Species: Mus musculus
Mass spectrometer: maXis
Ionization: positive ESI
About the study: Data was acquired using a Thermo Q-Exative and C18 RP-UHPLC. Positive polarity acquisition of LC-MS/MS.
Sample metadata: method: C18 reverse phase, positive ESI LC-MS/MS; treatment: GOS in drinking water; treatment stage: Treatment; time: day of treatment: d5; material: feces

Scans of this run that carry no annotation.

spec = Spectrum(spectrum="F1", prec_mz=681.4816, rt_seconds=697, mz=[151.097, 166.100, 215.154, 221.017, 224.816, 311.162, 320.204, 343.236, 344.209, 417.282, 454.303, 489.343, 490.443, 511.351, 518.353, 519.836, 552.726, 570.399, 584.397, 621.453, 627.444, 642.462, 649.500, 677.618, 678.012, 678.227, 678.425, 681.479], relInt=[13, 12, 13, 12, 13, 14, 12, 18, 12, 15, 16, 13, 13, 13, 13, 13, 15, 14, 12, 15, 19, 12, 13, 15, 13, 12, 13, 100])

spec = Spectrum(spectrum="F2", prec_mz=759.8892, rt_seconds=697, mz=[99.090, 217.089, 313.213, 315.204, 373.261, 380.294, 402.275, 409.781, 431.303, 437.806, 447.324, 460.323, 467.325, 518.334, 553.399, 612.449, 628.983, 703.492, 718.978, 726.519, 729.277, 729.426, 737.527, 739.772, 740.221, 740.532, 754.044, 759.887], relInt=[5, 5, 6, 4, 4, 4, 5, 5, 6, 4, 5, 6, 7, 5, 5, 4, 5, 4, 4, 4, 4, 4, 4, 4, 6, 9, 4, 100])

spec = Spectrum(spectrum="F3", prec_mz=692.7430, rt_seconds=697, mz=[166.102, 189.127, 253.170, 257.146, 354.902, 361.233, 367.235, 381.749, 407.252, 416.278, 424.304, 439.306, 447.544, 449.291, 475.827, 480.697, 490.320, 533.372, 540.372, 563.877, 568.404, 598.441, 599.371, 623.412, 657.300, 688.070, 689.359, 692.736], relInt=[14, 13, 15, 14, 14, 15, 13, 12, 13, 12, 13, 13, 13, 13, 14, 13, 15, 19, 14, 13, 15, 21, 12, 13, 12, 15, 15, 100])

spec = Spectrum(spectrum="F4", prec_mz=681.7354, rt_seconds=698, mz=[117.095, 194.133, 327.268, 343.227, 345.711, 396.276, 403.260, 428.239, 431.958, 460.310, 468.325, 480.213, 522.023, 533.867, 548.376, 578.482, 591.408, 641.006, 645.857, 648.877, 659.402, 667.718, 671.154, 678.192, 678.236, 678.327, 679.135, 681.732], relInt=[11, 12, 12, 13, 14, 11, 12, 12, 11, 11, 12, 11, 12, 11, 22, 11, 15, 11, 15, 11, 12, 11, 12, 11, 15, 15, 13, 100])

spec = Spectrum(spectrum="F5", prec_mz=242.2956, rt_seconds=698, mz=[100.117, 107.980, 114.963, 123.072, 126.973, 128.147, 130.166, 139.138, 142.166, 142.189, 143.165, 158.991, 172.032, 174.983, 176.134, 184.179, 184.217, 186.069, 186.231, 187.237, 199.232, 228.062, 230.887, 238.816, 240.195, 242.295], relInt=[18, 7, 7, 5, 7, 7, 5, 7, 53, 11, 6, 7, 8, 5, 5, 7, 20, 9, 24, 7, 4, 7, 4, 7, 7, 100])

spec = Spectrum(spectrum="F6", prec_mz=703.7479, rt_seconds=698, mz=[87.053, 99.083, 165.102, 215.157, 295.021, 303.187, 344.246, 351.252, 373.269, 380.762, 389.750, 419.293, 431.813, 441.283, 453.303, 467.323, 484.343, 489.845, 491.219, 524.670, 562.726, 584.926, 591.396, 634.700, 681.998, 688.849, 701.425, 703.751], relInt=[22, 23, 21, 20, 23, 23, 20, 23, 20, 22, 21, 20, 20, 20, 20, 20, 22, 23, 20, 22, 20, 20, 26, 27, 20, 22, 22, 100])

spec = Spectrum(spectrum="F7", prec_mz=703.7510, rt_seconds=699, mz=[90.980, 133.096, 158.975, 163.006, 166.102, 180.122, 267.006, 304.364, 315.193, 329.251, 344.223, 363.900, 402.286, 407.944, 410.957, 439.318, 447.312, 468.345, 603.426, 607.942, 627.451, 660.468, 670.674, 699.978, 701.848, 702.185, 703.750], relInt=[16, 20, 27, 33, 15, 18, 15, 18, 15, 19, 15, 15, 17, 20, 16, 22, 16, 15, 15, 15, 22, 16, 16, 16, 17, 17, 100])

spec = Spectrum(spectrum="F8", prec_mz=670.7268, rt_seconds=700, mz=[90.987, 158.099, 158.970, 179.131, 244.179, 366.264, 372.292, 392.923, 396.956, 419.292, 446.305, 462.145, 463.305, 473.349, 474.669, 513.342, 526.857, 547.870, 598.421, 642.456, 666.721, 667.227, 667.435, 667.446, 667.485, 668.429, 668.493, 670.726], relInt=[20, 14, 32, 13, 15, 14, 15, 16, 19, 14, 15, 14, 16, 17, 13, 13, 15, 15, 14, 15, 16, 16, 19, 31, 19, 14, 13, 100])

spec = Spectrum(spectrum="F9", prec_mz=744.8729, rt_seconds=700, mz=[117.097, 157.103, 313.207, 327.235, 331.233, 373.243, 409.285, 438.309, 467.323, 496.348, 496.863, 505.359, 525.866, 578.365, 586.064, 704.243, 725.119, 725.523, 725.853, 726.018, 726.186, 726.523, 730.541, 737.537, 738.128, 741.220, 742.889, 744.873], relInt=[8, 7, 8, 9, 7, 7, 11, 10, 13, 10, 7, 8, 7, 7, 7, 7, 7, 41, 37, 11, 24, 18, 8, 10, 9, 12, 8, 100])

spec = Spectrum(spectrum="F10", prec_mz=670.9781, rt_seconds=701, mz=[158.968, 163.008, 226.101, 265.005, 343.238, 375.251, 382.910, 405.925, 417.283, 449.298, 475.821, 497.340, 508.349, 508.685, 511.871, 529.364, 537.394, 552.051, 600.347, 600.415, 633.952, 648.449, 655.958, 657.466, 667.445, 667.798, 668.425, 670.975], relInt=[18, 20, 14, 14, 16, 13, 13, 15, 14, 21, 13, 23, 14, 15, 15, 17, 14, 13, 13, 17, 15, 14, 14, 14, 22, 24, 27, 100])

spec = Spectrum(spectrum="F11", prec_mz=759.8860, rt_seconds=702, mz=[117.099, 157.110, 158.971, 233.182, 375.249, 380.267, 409.283, 433.300, 435.313, 438.306, 460.315, 466.316, 467.834, 475.327, 481.842, 489.328, 491.356, 496.842, 518.368, 518.866, 605.428, 607.425, 621.436, 634.961, 679.491, 724.499, 738.532, 759.883], relInt=[2, 2, 2, 2, 2, 2, 3, 2, 2, 2, 2, 2, 2, 2, 2, 3, 2, 3, 3, 2, 2, 2, 2, 2, 2, 2, 2, 100])

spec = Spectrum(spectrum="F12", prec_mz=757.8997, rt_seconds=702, mz=[117.097, 179.124, 331.219, 373.251, 380.263, 402.273, 409.279, 431.297, 438.307, 447.313, 460.330, 460.821, 467.337, 496.850, 518.860, 547.380, 547.880, 576.404, 576.899, 718.273, 718.504, 725.766, 738.536, 740.013, 754.560, 754.879, 755.210, 755.883], relInt=[39, 54, 32, 53, 32, 50, 100, 48, 55, 69, 50, 65, 37, 39, 59, 48, 36, 32, 48, 38, 35, 32, 32, 45, 39, 46, 47, 31])

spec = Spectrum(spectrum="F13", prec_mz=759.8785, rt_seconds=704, mz=[117.094, 157.109, 157.129, 179.122, 186.134, 331.223, 344.230, 402.267, 409.272, 431.310, 431.798, 438.302, 447.311, 460.818, 467.325, 489.339, 489.837, 496.844, 525.365, 554.397, 554.893, 576.908, 634.455, 723.513, 729.256, 737.525, 758.200, 759.879], relInt=[2, 2, 1, 2, 1, 1, 2, 2, 3, 2, 2, 3, 2, 2, 2, 3, 2, 2, 2, 2, 2, 3, 2, 1, 1, 2, 1, 100])

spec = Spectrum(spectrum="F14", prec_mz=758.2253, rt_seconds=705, mz=[99.087, 117.091, 175.142, 259.158, 352.236, 389.264, 402.277, 409.276, 431.295, 433.297, 438.305, 460.314, 467.333, 489.333, 509.349, 518.362, 518.860, 525.366, 554.397, 563.415, 607.428, 655.958, 679.492, 698.084, 721.039, 737.527, 754.860, 755.506], relInt=[50, 37, 74, 35, 36, 32, 37, 40, 62, 33, 40, 100, 37, 45, 36, 52, 41, 40, 50, 33, 36, 40, 41, 33, 34, 41, 34, 42])

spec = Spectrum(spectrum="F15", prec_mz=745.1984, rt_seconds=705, mz=[117.095, 175.142, 187.132, 351.240, 380.765, 389.265, 409.276, 429.299, 438.297, 438.809, 439.313, 447.305, 467.325, 505.344, 525.368, 525.864, 526.368, 554.892, 555.381, 582.400, 583.404, 583.914, 679.477, 725.507, 726.201, 737.519, 740.202, 745.199], relInt=[2, 2, 2, 2, 2, 2, 3, 2, 3, 5, 1, 2, 2, 3, 2, 2, 2, 2, 2, 2, 2, 2, 2, 1, 2, 3, 1, 100])

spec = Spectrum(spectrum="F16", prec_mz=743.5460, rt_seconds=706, mz=[186.137, 273.191, 351.234, 380.251, 389.262, 390.259, 409.277, 410.274, 438.299, 438.803, 447.299, 467.324, 467.828, 495.338, 496.351, 496.845, 525.367, 563.388, 583.404, 621.432, 679.486, 680.483, 729.744, 737.516, 740.197, 740.271, 740.522, 740.772], relInt=[43, 46, 69, 77, 100, 61, 67, 47, 49, 61, 60, 55, 40, 60, 90, 56, 76, 57, 42, 41, 41, 46, 39, 53, 73, 56, 97, 58])

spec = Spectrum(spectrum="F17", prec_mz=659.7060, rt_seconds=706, mz=[89.059, 120.988, 148.991, 158.970, 273.091, 330.218, 354.990, 380.253, 397.251, 424.291, 439.296, 440.987, 451.308, 463.305, 481.307, 482.320, 497.823, 523.368, 531.339, 533.821, 534.368, 554.378, 555.883, 583.902, 585.738, 641.478, 656.705, 659.711], relInt=[9, 10, 16, 10, 9, 9, 15, 10, 10, 10, 9, 9, 9, 10, 11, 11, 9, 10, 10, 9, 11, 17, 11, 10, 9, 10, 12, 100])

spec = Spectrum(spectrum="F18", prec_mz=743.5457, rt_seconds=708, mz=[117.094, 175.137, 186.128, 215.156, 351.230, 371.251, 380.258, 381.258, 389.264, 409.279, 409.781, 438.303, 438.797, 447.310, 467.320, 467.826, 496.351, 505.348, 554.395, 554.893, 555.393, 583.416, 621.432, 679.472, 737.518, 739.861, 740.251, 740.520], relInt=[60, 31, 42, 36, 47, 31, 52, 41, 47, 92, 34, 100, 44, 63, 72, 69, 65, 41, 33, 38, 36, 34, 38, 74, 42, 35, 37, 42])

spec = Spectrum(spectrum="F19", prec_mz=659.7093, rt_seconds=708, mz=[115.080, 175.072, 184.894, 299.205, 330.208, 335.219, 349.197, 361.216, 383.240, 407.195, 415.943, 438.811, 468.799, 474.307, 478.904, 497.328, 497.860, 510.377, 525.376, 533.372, 533.872, 548.365, 591.418, 591.918, 628.952, 640.951, 656.449, 659.710], relInt=[6, 7, 6, 6, 7, 6, 8, 6, 7, 6, 6, 7, 8, 13, 6, 7, 7, 6, 6, 7, 7, 6, 10, 7, 8, 6, 9, 100])

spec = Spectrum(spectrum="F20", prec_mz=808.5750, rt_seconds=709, mz=[160.111, 165.105, 175.139, 387.247, 416.299, 438.316, 446.793, 453.360, 489.353, 496.838, 503.835, 507.675, 525.408, 562.872, 583.401, 654.322, 678.487, 725.169, 740.517, 759.545, 759.867, 760.204, 760.539, 760.866, 761.197, 783.376, 803.551, 808.571], relInt=[6, 6, 7, 6, 7, 5, 5, 6, 5, 5, 5, 5, 7, 5, 6, 5, 7, 5, 5, 18, 21, 15, 15, 7, 5, 6, 5, 100])

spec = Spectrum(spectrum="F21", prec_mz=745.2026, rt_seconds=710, mz=[117.096, 313.206, 331.219, 350.223, 371.253, 380.261, 381.264, 389.262, 409.281, 409.778, 438.301, 438.803, 439.297, 447.311, 448.307, 458.320, 467.323, 467.822, 496.348, 505.354, 525.366, 545.895, 555.400, 621.433, 679.480, 738.528, 743.513, 745.203], relInt=[1, 1, 1, 1, 1, 2, 1, 2, 2, 2, 2, 1, 1, 1, 1, 1, 4, 1, 2, 1, 1, 1, 1, 2, 3, 1, 1, 100])

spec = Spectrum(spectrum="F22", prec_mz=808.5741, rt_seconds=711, mz=[351.236, 366.761, 402.791, 409.287, 417.782, 431.319, 466.826, 511.351, 525.359, 526.380, 533.363, 579.398, 669.436, 695.459, 705.461, 729.534, 737.530, 740.518, 744.918, 745.221, 745.542, 759.538, 759.886, 760.222, 760.549, 787.121, 803.575, 808.572], relInt=[6, 6, 7, 7, 6, 6, 6, 6, 8, 6, 6, 6, 6, 7, 7, 8, 6, 6, 7, 10, 7, 13, 22, 18, 9, 6, 9, 100])

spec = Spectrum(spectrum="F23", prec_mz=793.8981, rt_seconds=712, mz=[267.179, 286.879, 357.238, 380.262, 380.763, 389.274, 393.269, 409.273, 409.812, 460.312, 482.326, 495.327, 510.350, 523.512, 659.960, 707.501, 710.047, 744.517, 744.867, 745.201, 745.424, 745.539, 745.870, 746.191, 746.544, 762.004, 774.584, 793.901], relInt=[4, 4, 3, 3, 4, 4, 3, 3, 4, 4, 5, 4, 3, 3, 4, 4, 3, 3, 30, 27, 5, 25, 15, 10, 4, 4, 4, 100])

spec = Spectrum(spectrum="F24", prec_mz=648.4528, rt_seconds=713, mz=[117.095, 247.133, 255.154, 273.191, 289.186, 321.264, 321.713, 337.718, 391.241, 409.780, 419.271, 423.781, 427.057, 433.275, 445.090, 446.803, 460.295, 461.807, 490.354, 525.843, 526.354, 526.755, 554.892, 597.398, 612.414, 627.441, 643.446, 648.453], relInt=[14, 15, 14, 25, 16, 18, 16, 14, 14, 25, 15, 14, 16, 16, 16, 19, 19, 14, 14, 15, 16, 16, 16, 14, 15, 15, 15, 100])

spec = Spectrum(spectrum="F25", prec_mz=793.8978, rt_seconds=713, mz=[116.091, 147.111, 172.116, 219.147, 229.150, 244.176, 309.791, 367.253, 469.338, 496.847, 497.332, 511.344, 570.056, 598.939, 628.107, 740.227, 743.866, 744.649, 744.867, 745.201, 745.424, 745.538, 745.811, 745.869, 746.193, 746.528, 789.929, 793.898], relInt=[5, 6, 6, 7, 6, 5, 6, 11, 5, 10, 6, 7, 6, 8, 6, 6, 7, 7, 26, 50, 6, 37, 10, 23, 6, 6, 6, 100])

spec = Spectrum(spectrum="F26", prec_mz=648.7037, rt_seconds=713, mz=[213.025, 317.218, 327.233, 361.226, 371.245, 374.241, 388.435, 403.773, 439.285, 444.167, 445.979, 453.306, 461.319, 468.822, 508.348, 525.891, 527.366, 540.395, 557.322, 583.420, 605.440, 610.515, 634.436, 634.471, 642.770, 645.449, 646.965, 648.704], relInt=[8, 7, 9, 8, 7, 7, 8, 7, 8, 8, 9, 9, 7, 7, 7, 7, 7, 7, 9, 8, 9, 10, 7, 7, 7, 7, 7, 100])

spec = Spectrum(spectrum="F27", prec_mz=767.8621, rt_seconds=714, mz=[294.954, 329.258, 338.207, 344.204, 400.274, 411.758, 676.434, 718.462, 725.866, 744.441, 744.777, 744.865, 744.989, 745.198, 745.352, 745.466, 745.536, 745.634, 745.865, 746.211, 746.528, 746.568, 759.119, 764.208, 764.561, 764.890, 765.219, 766.028], relInt=[8, 9, 7, 7, 7, 6, 6, 7, 7, 7, 7, 46, 8, 100, 8, 11, 46, 15, 13, 10, 14, 15, 8, 16, 13, 21, 7, 13])

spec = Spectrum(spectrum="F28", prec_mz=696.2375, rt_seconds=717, mz=[115.090, 117.095, 133.090, 158.969, 194.122, 232.114, 317.190, 321.214, 329.194, 359.228, 403.771, 411.940, 467.318, 482.339, 483.300, 513.025, 513.363, 519.348, 526.864, 548.883, 584.387, 592.399, 614.407, 659.727, 692.511, 692.753, 693.737, 696.237], relInt=[13, 13, 25, 18, 13, 12, 14, 13, 13, 13, 19, 15, 23, 15, 13, 13, 15, 19, 15, 14, 23, 14, 13, 21, 13, 22, 15, 100])

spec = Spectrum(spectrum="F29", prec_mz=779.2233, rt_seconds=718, mz=[117.095, 157.129, 179.117, 293.195, 351.742, 371.229, 372.267, 429.302, 431.785, 438.294, 448.319, 467.384, 468.317, 489.326, 489.335, 496.344, 505.355, 583.407, 680.482, 721.516, 725.174, 759.884, 762.259, 774.277, 776.330, 777.012, 777.286, 779.227], relInt=[5, 4, 6, 4, 7, 4, 4, 4, 4, 5, 5, 5, 5, 5, 4, 4, 5, 5, 5, 5, 5, 5, 5, 4, 5, 5, 4, 100])

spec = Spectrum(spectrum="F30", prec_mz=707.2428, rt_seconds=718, mz=[144.087, 173.100, 198.982, 301.225, 315.192, 317.203, 337.987, 345.211, 373.246, 381.252, 421.948, 424.291, 431.793, 460.818, 498.334, 504.852, 518.369, 520.335, 522.691, 539.860, 650.437, 670.726, 673.932, 674.722, 678.963, 701.894, 703.781, 707.236], relInt=[56, 24, 24, 36, 23, 25, 25, 22, 35, 24, 25, 26, 22, 28, 26, 32, 30, 24, 26, 23, 27, 27, 31, 27, 22, 24, 24, 100])

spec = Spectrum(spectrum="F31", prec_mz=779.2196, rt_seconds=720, mz=[157.111, 158.963, 219.170, 255.070, 295.210, 343.228, 351.234, 401.263, 402.275, 437.230, 438.303, 489.338, 511.021, 547.881, 583.917, 605.426, 605.953, 661.966, 695.828, 711.702, 725.831, 759.538, 774.286, 776.290, 776.783, 777.294, 777.564, 779.224], relInt=[5, 4, 4, 5, 5, 4, 4, 5, 6, 4, 4, 5, 6, 4, 6, 4, 5, 4, 4, 5, 5, 7, 4, 5, 7, 4, 4, 100])

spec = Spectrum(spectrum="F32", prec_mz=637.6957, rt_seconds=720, mz=[137.058, 141.067, 164.002, 177.098, 183.084, 201.020, 214.000, 226.954, 373.257, 380.244, 391.227, 403.755, 409.281, 438.306, 444.287, 446.292, 496.337, 497.351, 505.338, 511.353, 518.377, 545.876, 569.395, 576.388, 613.933, 634.683, 635.820, 637.692], relInt=[15, 19, 15, 16, 15, 14, 16, 21, 19, 15, 14, 14, 16, 15, 18, 19, 16, 14, 17, 16, 17, 20, 15, 16, 14, 16, 21, 100])

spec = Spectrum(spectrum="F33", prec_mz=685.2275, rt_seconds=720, mz=[89.064, 99.105, 295.231, 332.266, 373.890, 374.233, 402.271, 411.268, 421.947, 432.778, 446.804, 476.313, 489.669, 509.691, 517.390, 522.018, 562.913, 583.670, 620.470, 639.807, 648.690, 649.199, 670.472, 678.635, 681.201, 681.736, 681.803, 685.230], relInt=[18, 14, 15, 15, 16, 14, 15, 14, 14, 27, 16, 15, 14, 17, 16, 14, 14, 15, 17, 21, 19, 17, 14, 15, 18, 24, 15, 100])

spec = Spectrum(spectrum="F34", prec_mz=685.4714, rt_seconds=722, mz=[117.096, 190.907, 202.126, 280.185, 294.189, 302.180, 343.230, 344.223, 371.054, 388.263, 409.278, 425.280, 425.760, 465.303, 497.683, 504.339, 515.301, 562.402, 566.729, 635.421, 649.445, 649.708, 664.958, 670.951, 677.789, 681.925, 683.525, 685.473], relInt=[10, 11, 14, 12, 12, 11, 14, 17, 11, 11, 11, 13, 10, 20, 12, 10, 11, 11, 10, 10, 13, 11, 12, 10, 12, 15, 17, 100])

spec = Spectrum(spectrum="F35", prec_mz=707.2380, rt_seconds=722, mz=[85.105, 161.822, 297.122, 325.218, 352.205, 371.245, 380.259, 397.273, 404.257, 409.273, 432.270, 437.247, 438.301, 440.785, 441.286, 460.811, 475.340, 485.247, 497.346, 541.877, 553.323, 580.728, 618.424, 621.924, 665.457, 691.720, 704.568, 707.236], relInt=[15, 13, 12, 12, 15, 14, 14, 14, 13, 15, 14, 16, 14, 16, 14, 22, 15, 14, 12, 14, 15, 14, 12, 17, 14, 16, 13, 100])

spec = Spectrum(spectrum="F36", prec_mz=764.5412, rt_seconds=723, mz=[175.137, 186.130, 197.114, 302.214, 313.212, 389.261, 409.273, 438.799, 467.321, 496.342, 497.344, 505.342, 525.366, 582.910, 679.478, 714.102, 728.516, 729.521, 737.512, 738.513, 744.291, 745.182, 745.512, 746.533, 756.161, 762.271, 762.851, 764.541], relInt=[6, 5, 4, 4, 6, 4, 4, 8, 6, 4, 3, 3, 4, 4, 4, 3, 3, 3, 3, 4, 3, 3, 6, 4, 3, 3, 3, 100])

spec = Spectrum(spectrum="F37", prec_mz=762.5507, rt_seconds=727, mz=[117.094, 157.126, 159.132, 186.133, 313.204, 322.209, 371.255, 380.253, 389.261, 409.769, 438.299, 438.800, 447.309, 467.319, 496.337, 496.846, 505.341, 525.361, 526.355, 554.386, 563.376, 584.411, 680.466, 729.224, 750.099, 756.997, 759.529, 760.203], relInt=[56, 53, 38, 54, 42, 36, 39, 44, 51, 36, 78, 63, 54, 100, 52, 52, 58, 74, 37, 53, 41, 38, 40, 43, 42, 38, 55, 62])

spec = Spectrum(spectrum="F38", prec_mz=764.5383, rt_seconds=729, mz=[117.092, 175.132, 233.180, 313.209, 342.220, 371.244, 400.268, 409.272, 409.773, 438.292, 447.300, 467.315, 467.818, 497.334, 505.337, 525.368, 554.392, 554.879, 583.390, 583.901, 612.415, 621.429, 679.476, 680.480, 715.999, 721.749, 762.188, 764.539], relInt=[2, 1, 1, 1, 2, 2, 1, 2, 2, 2, 1, 2, 2, 2, 2, 2, 2, 1, 2, 1, 2, 2, 2, 1, 1, 2, 2, 100])

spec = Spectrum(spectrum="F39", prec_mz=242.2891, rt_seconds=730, mz=[100.115, 106.956, 115.963, 117.988, 128.145, 130.161, 142.161, 143.166, 154.161, 154.993, 174.865, 184.209, 185.211, 186.226, 187.229, 188.223, 196.091, 198.229, 200.877, 202.874, 211.128, 215.104, 220.865, 227.896, 242.288], relInt=[10, 14, 10, 7, 19, 23, 63, 20, 9, 8, 8, 28, 9, 39, 5, 8, 7, 6, 6, 5, 9, 8, 5, 5, 100])

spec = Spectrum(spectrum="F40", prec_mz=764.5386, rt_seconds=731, mz=[215.148, 331.211, 371.252, 380.253, 389.255, 409.271, 409.770, 429.288, 438.293, 438.794, 447.296, 467.316, 467.825, 496.337, 505.342, 525.353, 525.855, 554.384, 554.880, 583.398, 612.920, 679.468, 680.481, 733.053, 733.260, 737.517, 760.397, 764.540], relInt=[2, 2, 1, 2, 3, 4, 2, 1, 3, 1, 4, 3, 2, 4, 1, 4, 2, 1, 2, 2, 3, 3, 2, 2, 2, 2, 1, 100])

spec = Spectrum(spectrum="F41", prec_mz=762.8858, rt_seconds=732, mz=[99.084, 115.074, 157.126, 186.130, 313.203, 331.215, 351.730, 380.247, 387.235, 389.261, 409.274, 438.295, 438.798, 439.297, 447.301, 467.316, 467.814, 496.337, 496.836, 503.334, 505.345, 525.357, 525.851, 554.396, 679.468, 721.982, 743.500, 759.526], relInt=[58, 52, 41, 50, 38, 64, 42, 70, 41, 97, 100, 98, 60, 39, 38, 81, 48, 71, 68, 42, 70, 80, 38, 56, 71, 45, 48, 45])

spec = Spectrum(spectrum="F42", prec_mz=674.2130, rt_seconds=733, mz=[117.094, 157.127, 184.854, 201.004, 216.143, 313.203, 358.221, 371.756, 382.920, 397.239, 410.937, 431.797, 437.291, 464.310, 497.321, 503.347, 525.865, 526.359, 555.371, 583.381, 585.289, 614.068, 623.408, 628.412, 638.208, 670.456, 671.936, 674.212], relInt=[12, 11, 9, 9, 10, 11, 9, 9, 13, 10, 9, 9, 10, 12, 10, 11, 11, 9, 9, 9, 11, 10, 9, 10, 12, 9, 9, 100])

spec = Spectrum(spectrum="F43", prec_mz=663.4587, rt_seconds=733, mz=[77.041, 89.061, 158.968, 288.703, 294.944, 366.234, 397.259, 410.776, 427.195, 429.280, 459.781, 460.809, 461.321, 496.838, 506.357, 525.324, 550.697, 555.869, 576.879, 586.415, 605.428, 619.969, 626.918, 627.177, 634.942, 653.251, 660.435, 663.453], relInt=[21, 20, 25, 18, 24, 16, 17, 20, 17, 17, 17, 17, 18, 16, 17, 19, 18, 17, 16, 17, 19, 20, 20, 16, 16, 21, 16, 100])

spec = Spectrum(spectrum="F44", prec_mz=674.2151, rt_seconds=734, mz=[117.099, 158.965, 175.137, 179.121, 235.165, 251.045, 305.161, 306.207, 323.190, 327.245, 374.252, 387.916, 388.264, 403.765, 425.286, 438.302, 482.664, 490.319, 511.344, 512.324, 519.830, 545.399, 576.048, 583.415, 618.402, 621.435, 648.443, 674.214], relInt=[8, 10, 16, 8, 8, 7, 7, 9, 8, 8, 7, 8, 7, 7, 7, 8, 8, 12, 7, 7, 7, 9, 8, 8, 7, 8, 9, 100])

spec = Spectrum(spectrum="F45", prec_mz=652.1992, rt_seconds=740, mz=[235.170, 284.046, 315.190, 343.937, 345.228, 349.032, 357.172, 381.237, 409.013, 410.765, 411.275, 430.784, 434.970, 439.793, 442.172, 468.310, 506.969, 518.342, 524.850, 551.378, 554.894, 555.882, 583.909, 592.965, 610.741, 633.084, 649.303, 652.198], relInt=[9, 7, 7, 6, 6, 7, 7, 7, 7, 16, 7, 7, 6, 7, 6, 7, 6, 7, 8, 9, 7, 6, 7, 9, 7, 8, 6, 100])

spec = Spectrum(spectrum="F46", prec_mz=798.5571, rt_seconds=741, mz=[158.961, 177.123, 186.130, 221.007, 360.146, 380.253, 389.256, 402.267, 431.276, 460.810, 467.321, 516.355, 602.672, 634.451, 635.428, 638.720, 662.966, 730.217, 741.525, 744.267, 744.858, 745.504, 754.864, 763.881, 779.204, 780.553, 786.028, 798.562], relInt=[7, 9, 14, 8, 8, 9, 10, 9, 10, 10, 10, 8, 8, 9, 10, 8, 8, 8, 10, 8, 8, 10, 8, 9, 8, 9, 9, 100])

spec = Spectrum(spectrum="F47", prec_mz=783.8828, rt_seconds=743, mz=[117.094, 186.126, 247.833, 263.031, 313.209, 331.219, 342.213, 351.242, 368.124, 389.275, 409.262, 410.764, 429.770, 438.299, 467.327, 495.828, 496.345, 525.354, 555.381, 584.894, 641.440, 764.875, 770.261, 770.681, 780.519, 781.247, 782.047, 783.881], relInt=[9, 9, 12, 10, 9, 8, 8, 9, 8, 9, 11, 9, 9, 13, 20, 9, 17, 9, 9, 10, 10, 19, 10, 9, 10, 10, 9, 100])

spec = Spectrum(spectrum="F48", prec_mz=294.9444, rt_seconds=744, mz=[71.068, 90.977, 97.958, 102.950, 115.966, 116.970, 117.962, 118.964, 119.958, 133.979, 135.970, 152.065, 158.967, 164.072, 164.146, 172.113, 175.067, 176.977, 182.972, 200.080, 205.094, 211.951, 213.943, 227.035, 229.964, 237.129, 242.160, 293.148], relInt=[15, 18, 14, 10, 100, 9, 66, 18, 16, 11, 10, 10, 25, 9, 12, 9, 9, 11, 9, 12, 9, 16, 9, 9, 16, 9, 9, 12])

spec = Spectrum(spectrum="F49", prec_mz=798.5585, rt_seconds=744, mz=[90.980, 117.092, 224.151, 288.990, 371.248, 409.270, 410.280, 422.278, 439.301, 459.290, 467.316, 478.088, 490.350, 496.164, 496.335, 518.343, 528.171, 547.376, 576.396, 582.891, 584.418, 659.255, 715.183, 758.242, 781.549, 786.534, 789.302, 798.559], relInt=[8, 8, 10, 7, 9, 8, 8, 9, 8, 9, 12, 9, 9, 9, 7, 8, 10, 11, 8, 12, 9, 8, 11, 8, 9, 8, 8, 100])

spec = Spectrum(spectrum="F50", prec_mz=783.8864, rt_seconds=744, mz=[117.094, 157.107, 186.129, 209.142, 312.170, 313.204, 380.745, 409.781, 438.287, 438.324, 458.809, 467.823, 494.978, 496.326, 516.856, 525.362, 526.386, 619.427, 679.472, 688.712, 737.508, 755.185, 764.882, 765.224, 777.462, 778.182, 781.197, 783.888], relInt=[8, 11, 8, 8, 8, 8, 9, 8, 8, 10, 9, 9, 9, 11, 10, 8, 12, 8, 11, 8, 9, 8, 9, 8, 8, 8, 8, 100])

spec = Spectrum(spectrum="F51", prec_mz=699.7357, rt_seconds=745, mz=[151.086, 157.122, 177.109, 255.067, 283.775, 303.957, 309.678, 315.190, 352.230, 371.227, 397.254, 401.760, 423.275, 467.335, 536.703, 540.352, 548.385, 548.846, 581.433, 598.397, 620.426, 662.935, 663.441, 684.966, 685.457, 696.460, 698.019, 699.733], relInt=[22, 22, 21, 21, 23, 25, 19, 24, 19, 22, 23, 20, 20, 23, 22, 22, 23, 34, 21, 23, 26, 22, 21, 21, 20, 24, 20, 100])
